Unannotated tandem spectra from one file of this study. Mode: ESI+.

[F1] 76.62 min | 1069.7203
86.0967: 27
104.1072: 92
487.2803: 56
508.3695: 25
530.3572: 999
531.3598: 738
532.3618: 45
546.3510: 316
547.3528: 40
1069.7130: 774

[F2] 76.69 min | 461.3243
183.0972: 38
205.1584: 21
209.1134: 20
219.1337: 22
239.1604: 637
245.1497: 999
246.1539: 32
265.1751: 49
293.2084: 39
461.3226: 170

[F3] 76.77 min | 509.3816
60.0813: 15
86.0967: 21
104.1069: 516
105.1101: 123
124.9999: 16
184.0723: 46
185.0748: 12
193.1177: 13
339.2484: 185
509.3793: 999

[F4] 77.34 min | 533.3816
104.1067: 193
115.0581: 85
184.0704: 258
185.0770: 167
242.9652: 89
273.9814: 84
339.2542: 149
427.2841: 104
524.3682: 290
533.3802: 999

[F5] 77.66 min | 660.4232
60.0820: 17
86.0974: 33
123.0814: 23
140.0664: 15
184.0724: 999
202.1548: 16
477.3149: 38
477.3427: 21
601.3086: 123
660.4200: 654

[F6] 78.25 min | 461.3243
209.1129: 75
211.1288: 44
219.1339: 359
237.1447: 999
239.1601: 44
247.1651: 220
265.1761: 465
275.1960: 33
293.2056: 53
461.3247: 301

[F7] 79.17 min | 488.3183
145.9961: 39
176.9915: 165
184.0734: 15
195.0016: 30
209.1127: 25
320.2250: 16
365.2976: 23
427.2573: 83
445.2679: 999
446.2701: 71

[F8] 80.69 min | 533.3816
81.0696: 10
253.1394: 416
254.1432: 16
255.1554: 999
256.1595: 27
301.2132: 55
303.2310: 12
533.3798: 198

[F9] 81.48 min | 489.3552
191.1018: 44
209.1130: 88
211.1283: 45
237.1452: 999
247.1631: 59
265.1747: 76
275.1962: 172
293.2043: 40
321.2384: 136
489.3528: 848

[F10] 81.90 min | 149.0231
65.0571: 999
93.0537: 464
121.0498: 299

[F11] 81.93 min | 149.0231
65.0567: 999
93.0533: 549
121.0494: 331

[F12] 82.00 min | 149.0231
65.0565: 999
93.0531: 546
121.0490: 287

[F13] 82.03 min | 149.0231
65.0570: 999
93.0534: 588
121.0494: 350

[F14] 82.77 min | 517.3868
235.1280: 17
237.1450: 999
238.1471: 37
303.2274: 131
321.2375: 23
517.3850: 312

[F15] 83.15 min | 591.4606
275.1978: 6
311.2177: 107
312.2207: 7
339.2494: 111
340.2530: 9
555.4411: 9
559.3969: 22
573.4521: 11
591.4587: 999

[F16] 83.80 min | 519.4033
237.1460: 14
239.1610: 999
240.1641: 27
303.2281: 158
304.2310: 11
519.4005: 208

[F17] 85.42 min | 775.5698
86.0967: 13
184.0728: 830
185.0760: 110
757.5574: 999
758.5590: 62
775.5657: 16

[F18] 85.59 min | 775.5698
86.0965: 19
184.0727: 885
185.0761: 152
186.0780: 12
757.5569: 999
758.5605: 63
775.5653: 44

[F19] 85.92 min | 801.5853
86.0964: 20
184.0730: 675
185.0758: 106
186.0773: 15
783.5724: 999
784.5738: 65
801.5817: 35

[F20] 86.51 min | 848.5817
86.0964: 36
184.0722: 844
664.4948: 17
665.5066: 89
788.4821: 29
789.4971: 220
790.5086: 17
830.5680: 834
831.5714: 121
848.5711: 999

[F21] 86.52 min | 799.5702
86.0962: 21
184.0725: 881
185.0755: 110
781.5576: 999
782.5625: 96
799.5669: 77

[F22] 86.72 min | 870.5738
71.0736: 6
86.0965: 45
184.0719: 31
570.3735: 5
687.4940: 58
688.4927: 6
700.4963: 6
811.4849: 131
812.4944: 27
870.5815: 999

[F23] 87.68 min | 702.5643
86.0965: 12
124.9990: 15
184.0728: 999
185.0760: 156
702.5610: 101

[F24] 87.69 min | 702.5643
86.0967: 13
124.9990: 10
184.0726: 999
185.0759: 156
702.5610: 106

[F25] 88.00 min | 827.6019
86.0966: 28
104.1066: 13
184.0725: 999
185.0755: 104
809.5873: 927
810.5949: 150
827.5969: 151

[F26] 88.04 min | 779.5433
86.0964: 22
184.0728: 999
185.0759: 155
779.5411: 665

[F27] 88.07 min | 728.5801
86.0965: 17
184.0730: 999
185.0758: 148
728.5767: 139

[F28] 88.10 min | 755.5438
86.0962: 18
184.0726: 999
185.0757: 140
755.5417: 552

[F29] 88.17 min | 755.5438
86.0963: 28
124.9998: 11
184.0726: 999
185.0760: 150
755.5416: 542

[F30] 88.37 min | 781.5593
86.0976: 17
184.0731: 999
185.0761: 140
781.5579: 635

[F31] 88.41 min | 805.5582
60.0814: 25
87.0975: 19
104.1084: 9
184.0733: 788
185.0755: 258
622.4835: 51
704.5826: 43
805.5582: 999

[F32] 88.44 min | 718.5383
49.8714: 28
106.3990: 44
184.0727: 999
184.4790: 84
718.5385: 245

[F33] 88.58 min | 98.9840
46.9682: 239
62.9636: 573
80.9735: 999
81.0251: 24
98.9825: 89

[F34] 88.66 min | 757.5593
86.0965: 19
184.0727: 999
185.0757: 135
757.5579: 578

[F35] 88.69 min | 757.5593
86.0966: 18
124.9996: 11
184.0728: 999
185.0758: 138
757.5580: 562

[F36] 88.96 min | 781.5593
86.0955: 16
124.9991: 21
184.0724: 999
185.0756: 120
781.5565: 390

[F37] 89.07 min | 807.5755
86.0964: 18
124.9992: 10
184.0725: 999
185.0766: 156
807.5710: 759

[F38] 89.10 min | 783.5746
86.0961: 15
184.0725: 999
185.0758: 127
783.5732: 700

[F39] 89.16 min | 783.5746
86.0961: 14
104.1069: 10
184.0726: 999
185.0759: 167
783.5726: 690

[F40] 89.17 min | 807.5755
86.0961: 21
124.9997: 12
184.0724: 999
185.0762: 149
807.5722: 738

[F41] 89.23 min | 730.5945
86.0961: 20
184.0723: 999
185.0758: 153
730.5924: 111

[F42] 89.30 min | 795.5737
184.0712: 999
185.0757: 140
411.9938: 41
542.3139: 55
795.5703: 714

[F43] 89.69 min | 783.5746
86.0966: 19
124.9995: 10
184.0724: 999
185.0753: 134
783.5730: 643

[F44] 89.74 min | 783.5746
86.0960: 20
184.0727: 999
185.0760: 158
783.5727: 690

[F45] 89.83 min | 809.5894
86.0969: 25
124.9994: 12
184.0729: 999
185.0758: 130
809.5882: 810

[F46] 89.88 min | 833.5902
124.9983: 34
184.0721: 999
185.0760: 220
550.3292: 31
833.5875: 692

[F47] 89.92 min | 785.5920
86.0966: 19
124.9998: 11
184.0726: 999
185.0754: 149
785.5873: 745

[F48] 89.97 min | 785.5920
86.0970: 11
184.0727: 999
185.0755: 143
785.5876: 772

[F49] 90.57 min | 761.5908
86.0960: 18
124.9986: 15
184.0726: 999
185.0754: 167
761.5880: 736

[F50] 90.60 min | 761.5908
86.0964: 19
124.9995: 11
184.0732: 999
185.0761: 154
761.5899: 726

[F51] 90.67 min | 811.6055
86.0965: 24
125.0007: 11
184.0724: 999
185.0758: 132
811.6030: 895

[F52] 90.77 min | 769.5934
86.0965: 15
104.1056: 17
184.0726: 999
185.0741: 54
769.5918: 282

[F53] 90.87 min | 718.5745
184.0748: 999
478.3327: 182
718.5658: 254

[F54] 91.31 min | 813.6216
86.0963: 41
124.9994: 11
184.0729: 999
185.0756: 146
813.6192: 864

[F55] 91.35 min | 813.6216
86.0968: 25
124.9989: 13
184.0729: 999
185.0758: 131
813.6196: 803

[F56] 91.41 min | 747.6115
86.0965: 22
184.0730: 999
185.0760: 159
747.6103: 583

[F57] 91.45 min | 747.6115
60.0811: 13
86.0964: 13
184.0723: 999
185.0752: 185
747.6072: 590

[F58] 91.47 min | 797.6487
86.0964: 11
184.0721: 999
185.0762: 119
186.0759: 12

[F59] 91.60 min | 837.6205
86.0968: 26
104.1070: 16
184.0728: 999
185.0763: 128
837.6204: 936

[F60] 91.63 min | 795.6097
86.0960: 15
184.0723: 999
185.0755: 111
527.3315: 12
795.6050: 543

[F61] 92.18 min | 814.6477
86.0966: 22
184.0724: 999
185.0759: 70
186.0765: 32

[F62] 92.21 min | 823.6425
86.0964: 19
124.9997: 15
184.0726: 999
185.0757: 127
823.6397: 847

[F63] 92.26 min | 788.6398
86.0968: 19
184.0726: 999
185.0757: 114

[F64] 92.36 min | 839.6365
86.0959: 41
184.0723: 964
185.0762: 144
186.0738: 16
839.6334: 999

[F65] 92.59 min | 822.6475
86.0966: 29
87.1001: 6
146.9806: 9
184.0728: 234
638.5817: 11
639.5848: 82
762.5767: 14
763.5789: 205
764.5794: 11
822.6511: 999

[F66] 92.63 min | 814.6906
86.0966: 22
124.9994: 12
184.0725: 999
185.0759: 124
814.6801: 313

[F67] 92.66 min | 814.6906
86.0964: 18
104.1073: 12
184.0727: 999
185.0762: 105
814.6855: 283

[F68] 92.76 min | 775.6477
124.9988: 15
184.0727: 999
185.0760: 131
775.6478: 380

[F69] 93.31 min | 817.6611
86.0965: 37
124.9979: 30
184.0730: 999
185.0762: 311
186.0773: 183
187.0785: 19
382.9158: 14
817.6616: 478

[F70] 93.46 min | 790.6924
86.0965: 10
184.0728: 999
185.0761: 136
790.6879: 334

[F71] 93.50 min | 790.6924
86.0970: 20
184.0726: 999
185.0755: 142
790.6869: 315

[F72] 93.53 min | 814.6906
86.0959: 16
124.9995: 14
184.0726: 999
185.0762: 113
814.6874: 239

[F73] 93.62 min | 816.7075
86.0967: 18
184.0726: 999
185.0756: 138
816.7023: 370

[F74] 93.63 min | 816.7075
86.0964: 13
104.1074: 12
184.0726: 999
185.0761: 155
816.7022: 399

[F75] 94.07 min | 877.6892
86.0969: 18
125.0002: 14
184.0727: 843
185.0761: 114
877.6865: 999

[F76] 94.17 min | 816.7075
86.0963: 17
184.0727: 999
185.0758: 141
816.7019: 353

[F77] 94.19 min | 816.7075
86.0966: 12
184.0729: 999
185.0760: 120
816.7023: 330

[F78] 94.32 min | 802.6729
86.0963: 12
124.9995: 11
184.0728: 999
185.0763: 19
802.6688: 467

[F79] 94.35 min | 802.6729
86.0962: 21
184.0726: 999
185.0761: 14
802.6677: 458

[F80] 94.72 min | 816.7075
86.0965: 12
184.0727: 999
185.0759: 117
816.7032: 311

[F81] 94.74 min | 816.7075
86.0963: 12
124.9997: 11
184.0727: 999
185.0758: 112
816.7030: 303

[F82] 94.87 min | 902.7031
86.0970: 16
104.1072: 9
184.0728: 751
185.0757: 14
902.6997: 999

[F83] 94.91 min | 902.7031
86.0962: 13
124.9989: 9
184.0728: 781
185.0751: 8
902.7003: 999

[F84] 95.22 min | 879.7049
86.0964: 20
125.0002: 9
184.0726: 764
185.0757: 101
879.7039: 999

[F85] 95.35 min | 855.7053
86.0970: 25
124.9993: 13
184.0722: 983
185.0759: 129
855.7022: 999

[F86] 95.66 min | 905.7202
86.0952: 13
104.1071: 12
184.0727: 729
185.0751: 88
203.1774: 12
627.5290: 25
628.5357: 100
629.5356: 20
870.7125: 8
905.7144: 999

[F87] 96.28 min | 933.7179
41.0393: 8
46.0655: 21
135.1170: 8
286.9868: 9
333.2018: 10
597.4846: 9
616.5026: 8
865.6987: 8
899.7180: 15
933.7128: 999

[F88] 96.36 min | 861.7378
261.2185: 63
262.2220: 85
545.4549: 47
546.4567: 91
547.4681: 82
548.4768: 169
597.4842: 64
598.4898: 242
826.6972: 999
827.7012: 53

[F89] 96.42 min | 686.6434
215.1764: 6
686.6401: 999

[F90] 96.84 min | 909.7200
184.0723: 25
259.2044: 16
283.0172: 169
595.4691: 14
627.5317: 17
649.5159: 53
650.5121: 17
874.6970: 14
875.7115: 58
909.7143: 999

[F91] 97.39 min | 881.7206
86.0959: 10
104.1072: 8
184.0721: 675
185.0756: 106
552.5051: 10
604.5336: 11
881.7163: 999

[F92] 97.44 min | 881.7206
86.0966: 31
124.9983: 9
184.0722: 822
185.0759: 81
277.2128: 18
552.5027: 17
571.4724: 10
590.4887: 12
604.5417: 8
881.7156: 999

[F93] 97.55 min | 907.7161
184.0724: 230
185.0747: 24
286.9859: 8
333.2013: 12
597.4839: 5
616.5018: 5
627.4564: 8
629.5497: 7
630.5535: 26
907.7072: 999

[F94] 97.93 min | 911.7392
283.0171: 117
574.4894: 22
575.5017: 56
576.5046: 86
595.4702: 33
597.4819: 21
651.5309: 23
876.7112: 111
877.7238: 127
911.7288: 999

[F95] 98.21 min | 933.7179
46.0662: 18
74.0965: 7
184.0708: 15
286.9883: 10
333.2016: 9
493.3868: 6
604.5309: 7
616.5050: 9
653.4711: 8
933.7144: 999

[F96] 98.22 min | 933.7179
46.0659: 15
74.0963: 11
184.0730: 12
286.9886: 19
333.2004: 10
603.5379: 6
604.5439: 7
653.4722: 8
898.7493: 6
933.7133: 999

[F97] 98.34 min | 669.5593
81.0695: 66
95.0851: 79
121.1003: 63
135.1165: 115
147.1154: 125
161.1319: 109
301.2151: 90
369.3500: 999
370.3541: 84
669.5569: 262

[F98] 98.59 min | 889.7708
261.2198: 165
262.2227: 94
572.4753: 70
574.4894: 92
575.5014: 92
576.5049: 136
598.4884: 131
600.5063: 109
854.7300: 999
855.7316: 91

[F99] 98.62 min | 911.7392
259.2044: 35
283.0176: 111
550.4880: 36
595.4695: 35
597.4854: 36
601.5188: 52
651.5272: 31
876.7135: 34
877.7262: 206
911.7292: 999

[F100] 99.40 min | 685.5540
137.1329: 9
137.9739: 6
247.2427: 7
299.1950: 17
300.1942: 10
317.2077: 138
369.3517: 11
370.3515: 7
630.5082: 7
685.5519: 999

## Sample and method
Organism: Homo sapiens
Instrument: 6545 Q-TOF LC/MS
Dataset: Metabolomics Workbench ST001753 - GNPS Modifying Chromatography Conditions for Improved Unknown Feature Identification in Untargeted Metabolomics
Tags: GNPS
Accession: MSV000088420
